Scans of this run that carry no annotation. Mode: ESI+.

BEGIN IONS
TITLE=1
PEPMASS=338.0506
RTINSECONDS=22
88.064 4
177.044 14
179.040 9
219.089 6
220.096 6
221.108 14
248.092 6
265.096 100
266.105 60
293.091 68
END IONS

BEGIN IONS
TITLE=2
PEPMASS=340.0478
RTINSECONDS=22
73.037 7
88.066 18
96.921 12
112.897 36
176.041 8
176.063 8
177.041 13
179.040 51
181.039 12
266.095 9
267.113 13
279.112 34
295.094 15
296.116 20
323.097 100
323.127 14
340.050 21
END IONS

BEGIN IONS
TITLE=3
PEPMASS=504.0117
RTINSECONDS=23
112.894 64
114.892 100
116.893 4
165.961 11
172.852 11
176.005 16
241.995 13
242.083 58
257.849 20
268.829 27
270.826 74
294.872 28
304.741 14
305.894 7
322.707 7
340.011 45
421.912 89
443.903 26
443.924 17
445.935 52
450.944 9
467.887 27
END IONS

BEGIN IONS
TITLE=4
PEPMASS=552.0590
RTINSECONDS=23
112.895 100
114.892 67
114.904 9
136.940 57
138.941 10
194.006 12
208.010 31
218.942 32
254.853 28
268.835 12
270.833 19
272.836 51
276.895 44
284.816 20
292.873 68
292.892 25
294.873 65
295.874 65
296.861 15
297.883 15
318.719 37
320.714 16
411.800 45
452.813 50
453.816 36
458.892 25
474.936 13
524.740 13
END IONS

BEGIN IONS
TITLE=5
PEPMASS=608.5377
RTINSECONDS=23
112.895 100
114.893 84
136.939 50
218.942 25
260.766 30
262.763 40
268.831 52
270.822 30
272.822 34
278.903 25
292.878 61
294.874 91
296.878 26
300.948 26
308.851 26
312.845 28
316.924 43
332.894 41
426.758 23
428.772 29
444.735 38
510.596 59
510.756 86
510.816 38
526.218 44
526.245 34
526.744 49
608.544 23
END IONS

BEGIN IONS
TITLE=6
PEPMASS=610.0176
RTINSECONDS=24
112.895 81
114.895 51
136.941 64
166.947 30
210.869 25
218.942 39
234.919 53
268.837 35
292.873 100
294.875 88
310.849 30
312.841 27
316.919 76
318.931 24
332.891 31
347.930 44
428.757 21
448.798 22
450.800 31
451.883 22
459.882 24
511.766 29
511.790 23
511.977 19
526.730 19
527.907 29
540.719 24
564.752 62
END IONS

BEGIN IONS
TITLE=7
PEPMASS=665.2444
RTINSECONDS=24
112.893 19
114.892 18
136.940 27
218.941 16
220.941 18
234.911 19
268.825 19
270.833 16
291.102 17
292.879 34
294.872 25
302.948 16
304.949 19
307.012 30
310.844 21
315.098 32
315.138 28
316.918 28
318.921 31
333.111 19
468.776 26
472.858 16
511.191 19
529.213 27
587.205 20
605.235 32
647.218 18
665.252 100
END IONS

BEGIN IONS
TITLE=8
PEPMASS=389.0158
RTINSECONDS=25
291.040 10
307.013 100
389.016 18
END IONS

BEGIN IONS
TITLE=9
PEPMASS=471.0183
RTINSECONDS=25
291.039 15
307.013 100
389.013 9
471.019 25
END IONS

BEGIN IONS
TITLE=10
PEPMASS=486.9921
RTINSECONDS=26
307.013 100
389.017 11
486.992 25
END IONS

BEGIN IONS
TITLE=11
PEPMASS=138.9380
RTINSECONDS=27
94.935 11
97.072 1
123.088 5
138.940 100
END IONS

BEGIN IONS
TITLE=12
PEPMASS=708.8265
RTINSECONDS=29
136.938 26
176.876 28
218.932 5
218.944 5
234.916 20
234.932 5
314.831 6
316.921 60
332.889 38
414.884 27
414.911 10
444.901 11
512.869 72
550.893 12
610.768 18
610.847 100
610.903 8
664.871 13
708.822 51
END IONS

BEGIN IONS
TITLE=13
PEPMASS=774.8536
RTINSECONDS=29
176.868 27
218.944 27
234.910 15
300.944 23
316.923 100
332.888 12
332.907 6
398.929 47
480.921 55
496.881 22
496.905 22
512.866 8
572.747 24
578.892 40
578.914 12
594.886 73
616.833 33
730.815 9
END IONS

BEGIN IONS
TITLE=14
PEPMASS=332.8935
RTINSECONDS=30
136.940 100
234.917 79
272.955 8
332.894 14
END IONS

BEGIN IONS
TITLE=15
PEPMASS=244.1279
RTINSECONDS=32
115.054 13
116.062 13
153.028 7
170.055 100
188.065 16
244.128 43
END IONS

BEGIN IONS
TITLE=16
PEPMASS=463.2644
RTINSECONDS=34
88.077 7
376.257 100
463.261 85
END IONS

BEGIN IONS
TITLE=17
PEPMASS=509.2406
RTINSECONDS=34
178.872 1
189.163 2
376.264 1
389.090 4
415.208 8
425.141 2
427.132 3
448.970 5
456.283 6
509.245 100
END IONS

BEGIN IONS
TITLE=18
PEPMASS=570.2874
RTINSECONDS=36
116.968 11
195.036 100
376.261 5
570.287 94
END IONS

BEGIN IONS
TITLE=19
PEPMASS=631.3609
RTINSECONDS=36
238.099 100
256.110 75
376.255 6
613.369 4
631.359 96
END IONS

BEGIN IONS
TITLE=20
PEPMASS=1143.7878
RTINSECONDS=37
376.259 53
393.286 100
751.510 31
768.537 75
1143.790 18
END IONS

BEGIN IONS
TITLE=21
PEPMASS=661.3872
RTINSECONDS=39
201.057 9
286.144 100
376.259 12
661.392 20
END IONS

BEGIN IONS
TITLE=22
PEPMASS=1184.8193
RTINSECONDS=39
434.312 100
809.563 34
1184.818 11
END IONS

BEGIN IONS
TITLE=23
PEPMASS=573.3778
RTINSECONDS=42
91.055 5
181.101 4
195.036 4
198.128 80
198.185 8
415.216 11
513.177 8
513.253 11
573.377 100
END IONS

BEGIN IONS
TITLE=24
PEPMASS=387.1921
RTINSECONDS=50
175.016 37
231.078 4
275.068 13
313.116 7
314.122 21
331.131 100
370.187 30
387.192 92
END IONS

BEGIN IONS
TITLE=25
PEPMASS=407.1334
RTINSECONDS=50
240.988 2
249.179 4
302.182 1
316.206 2
347.020 12
347.144 2
376.255 5
390.279 34
407.136 100
END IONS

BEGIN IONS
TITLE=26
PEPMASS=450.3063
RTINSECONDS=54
59.063 12
98.985 1
147.114 2
148.119 2
170.090 1
260.996 1
308.183 2
337.028 4
338.024 17
391.159 2
392.247 5
392.323 2
393.079 6
394.087 22
394.119 5
397.296 1
397.324 2
404.374 2
409.173 2
415.232 2
415.323 3
432.341 2
432.366 7
432.890 4
433.158 24
433.205 13
433.330 1
450.304 100
END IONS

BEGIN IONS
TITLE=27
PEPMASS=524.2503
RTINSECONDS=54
331.130 12
377.092 5
387.191 8
395.101 21
433.156 8
451.163 100
507.229 5
524.251 10
END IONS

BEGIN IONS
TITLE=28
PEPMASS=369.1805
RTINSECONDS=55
83.051 12
227.054 14
257.058 17
313.120 100
313.154 4
END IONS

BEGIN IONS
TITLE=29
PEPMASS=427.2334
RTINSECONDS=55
59.063 46
195.034 2
232.993 14
262.988 10
324.340 2
344.967 3
363.337 3
390.885 4
391.318 8
409.344 4
410.305 7
427.236 100
END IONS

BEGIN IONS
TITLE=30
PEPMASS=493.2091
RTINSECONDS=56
165.033 9
175.018 11
307.114 5
331.131 31
339.043 8
364.184 9
377.086 12
387.194 16
395.102 43
420.239 7
433.163 21
451.166 100
476.301 9
476.342 5
493.211 67
END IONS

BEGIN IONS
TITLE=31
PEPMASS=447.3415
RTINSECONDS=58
59.062 6
149.023 14
165.034 6
195.035 29
227.181 6
253.090 18
280.963 5
333.260 5
365.136 89
368.988 5
383.340 7
387.335 14
391.152 17
393.310 8
401.347 8
411.337 7
429.308 16
429.336 12
429.345 21
431.080 8
447.337 100
END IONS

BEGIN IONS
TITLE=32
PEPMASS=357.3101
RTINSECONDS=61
59.063 100
163.146 5
254.144 14
256.966 9
338.972 7
357.306 34
END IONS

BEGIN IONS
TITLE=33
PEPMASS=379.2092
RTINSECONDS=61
59.062 10
149.023 64
154.938 13
172.932 8
196.943 16
214.954 100
232.956 16
252.917 8
256.958 9
258.970 9
279.098 11
318.999 29
361.295 15
362.298 18
END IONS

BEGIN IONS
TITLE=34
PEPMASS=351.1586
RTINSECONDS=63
133.027 24
193.066 69
202.078 6
203.083 8
221.096 24
231.078 25
233.053 21
233.099 4
250.986 6
259.074 17
277.087 100
334.293 5
END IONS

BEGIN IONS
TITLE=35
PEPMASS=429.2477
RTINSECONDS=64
59.063 18
184.069 2
187.149 1
190.937 2
215.141 2
247.064 3
267.179 1
268.264 5
282.056 2
295.205 1
324.994 4
348.300 3
368.998 11
371.060 9
371.317 4
371.339 3
383.315 2
411.279 5
429.247 100
END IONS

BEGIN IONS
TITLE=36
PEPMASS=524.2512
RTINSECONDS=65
331.129 11
339.038 6
377.082 5
395.099 41
451.166 100
524.259 6
END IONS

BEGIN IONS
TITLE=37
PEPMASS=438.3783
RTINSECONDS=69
59.062 4
89.061 10
133.086 30
149.023 7
177.117 5
195.038 5
195.123 9
218.054 4
239.149 100
256.968 14
257.965 10
262.047 13
322.074 4
337.205 13
367.302 5
378.124 10
378.154 6
385.301 10
385.323 10
403.253 9
403.316 17
420.003 5
420.307 5
421.286 14
421.350 71
438.374 93
END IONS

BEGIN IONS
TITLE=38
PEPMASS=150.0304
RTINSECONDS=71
65.040 93
66.044 86
81.032 20
93.034 65
94.042 37
121.030 18
122.035 100
END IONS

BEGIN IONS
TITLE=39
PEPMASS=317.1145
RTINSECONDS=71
98.978 4
156.146 2
190.158 2
196.917 2
196.947 6
196.968 7
246.230 3
256.963 30
274.979 7
282.246 12
300.262 2
317.116 100
END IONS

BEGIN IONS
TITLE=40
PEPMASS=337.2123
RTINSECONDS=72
59.063 100
277.021 8
279.094 12
337.211 27
END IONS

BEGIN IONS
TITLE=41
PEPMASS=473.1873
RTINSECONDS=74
116.968 20
152.991 4
195.036 100
473.183 7
END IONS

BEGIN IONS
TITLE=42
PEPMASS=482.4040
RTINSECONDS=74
89.064 4
104.109 6
124.998 6
133.085 6
177.113 5
184.073 100
279.233 7
283.175 33
393.317 5
429.337 23
447.342 26
465.354 17
465.374 13
482.403 54
END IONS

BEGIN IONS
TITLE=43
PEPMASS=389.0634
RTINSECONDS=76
116.968 32
134.977 4
195.036 100
371.053 26
389.064 9
END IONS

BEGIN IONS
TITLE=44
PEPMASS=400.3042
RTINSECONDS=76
57.074 12
59.066 5
89.060 7
102.104 5
121.063 12
133.085 12
165.091 19
177.110 6
199.068 5
200.075 13
209.114 6
219.177 5
228.969 5
233.184 6
271.155 100
299.167 10
299.178 6
300.169 30
318.110 11
365.265 5
383.287 67
END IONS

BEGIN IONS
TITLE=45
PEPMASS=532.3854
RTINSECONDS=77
89.063 1
104.108 1
104.112 1
121.068 1
133.084 2
184.069 2
221.136 1
233.192 2
262.176 2
277.216 2
403.232 1
473.205 9
473.221 3
476.244 2
476.255 6
514.391 4
515.358 15
530.713 1
532.393 100
END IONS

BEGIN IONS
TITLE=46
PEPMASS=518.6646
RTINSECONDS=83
86.094 5
104.107 56
124.997 6
184.073 100
319.204 6
335.251 13
455.182 77
459.230 30
473.174 25
473.199 29
487.754 64
496.769 12
500.322 33
END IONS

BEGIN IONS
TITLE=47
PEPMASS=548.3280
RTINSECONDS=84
125.003 4
184.073 100
487.219 10
505.230 40
531.376 7
END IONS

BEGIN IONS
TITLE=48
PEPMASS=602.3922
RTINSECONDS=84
184.073 11
526.327 5
544.339 100
602.391 7
END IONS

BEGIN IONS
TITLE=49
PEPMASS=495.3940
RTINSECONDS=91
59.063 7
116.968 11
184.073 39
185.075 10
195.036 100
217.018 45
267.163 37
285.176 12
301.071 8
374.997 7
441.375 5
454.161 12
477.308 14
477.387 4
END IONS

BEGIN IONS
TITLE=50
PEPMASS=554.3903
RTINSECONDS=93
184.074 54
478.329 4
496.339 100
554.392 10
END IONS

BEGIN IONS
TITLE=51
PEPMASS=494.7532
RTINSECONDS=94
55.059 4
104.106 5
104.110 13
121.104 6
125.005 14
135.117 5
184.073 100
195.039 10
252.052 4
300.275 13
300.293 5
364.180 8
416.358 9
420.254 6
434.371 6
440.365 6
458.356 16
458.369 18
476.318 29
476.381 22
477.296 21
477.373 43
END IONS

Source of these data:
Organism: Homo sapiens
Study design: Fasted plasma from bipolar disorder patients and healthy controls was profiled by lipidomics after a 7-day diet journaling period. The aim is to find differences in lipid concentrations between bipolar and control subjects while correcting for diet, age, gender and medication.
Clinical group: bipolar disorder (type I)
Material: fasted plasma
Method: positive mode QTOF
Data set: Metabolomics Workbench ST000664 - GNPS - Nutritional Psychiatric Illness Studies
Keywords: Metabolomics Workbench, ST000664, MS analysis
